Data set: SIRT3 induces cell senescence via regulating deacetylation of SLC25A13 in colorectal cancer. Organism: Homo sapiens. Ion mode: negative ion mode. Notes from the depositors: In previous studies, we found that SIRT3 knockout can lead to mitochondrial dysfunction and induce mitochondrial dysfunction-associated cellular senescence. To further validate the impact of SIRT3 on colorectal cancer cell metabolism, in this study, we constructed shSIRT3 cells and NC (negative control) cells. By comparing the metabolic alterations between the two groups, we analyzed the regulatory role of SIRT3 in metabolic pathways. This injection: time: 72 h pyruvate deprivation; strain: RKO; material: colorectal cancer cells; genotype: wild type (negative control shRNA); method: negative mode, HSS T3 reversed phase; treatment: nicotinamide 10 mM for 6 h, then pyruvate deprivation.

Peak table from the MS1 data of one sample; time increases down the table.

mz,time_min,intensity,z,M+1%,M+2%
458.178,8.10,1.1e6,-,-,-
191.081,8.10,1.0e6,-,-,-
456.162,8.10,8.6e5,-,-,-
235.045,8.10,8.3e5,-,-,-
351.058,8.10,8.0e5,-,-,-
566.121,8.10,6.5e5,-,-,-
350.071,8.10,6.0e5,-,-,-
311.036,8.10,5.7e5,-,-,-
308.160,8.10,5.4e5,-,-,-
665.153,8.10,5.2e5,-,-,-
96.836,8.10,5.0e5,-,-,-
320.091,8.10,4.2e5,-,-,-
436.101,8.10,3.8e5,-,-,-
169.024,8.10,3.7e5,-,-,-
268.129,8.10,3.3e5,-,-,-
289.067,8.10,3.0e5,-,-,-
360.140,8.11,2.0e6,-,-,-
406.089,8.11,1.7e6,-,-,-
117.054,8.11,1.7e6,-,-,-
358.124,8.11,1.5e6,-,-,-
376.117,8.11,1.4e6,-,-,-
561.537,8.11,1.2e6,-,-,-
270.145,8.11,9.8e5,-,-,-
388.171,8.11,8.9e5,-,-,-
411.025,8.11,8.8e5,-,-,-
279.097,8.11,7.1e5,-,-,-
504.101,8.11,7.1e5,-,-,-
294.083,8.11,7.1e5,-,-,-
325.106,8.11,6.5e5,-,-,-
130.013,8.11,6.0e5,-,-,-
289.103,8.11,5.4e5,-,-,-
300.119,8.11,4.8e5,-,-,-
399.151,8.11,4.2e5,-,-,-
452.082,8.11,4.0e5,-,-,-
242.066,8.11,4.0e5,-,-,-
562.039,8.11,3.9e5,-,-,-
202.107,8.11,3.7e5,-,-,-
511.115,8.11,3.5e5,-,-,-
248.077,8.11,3.3e5,-,-,-
304.060,8.11,2.1e5,-,-,-
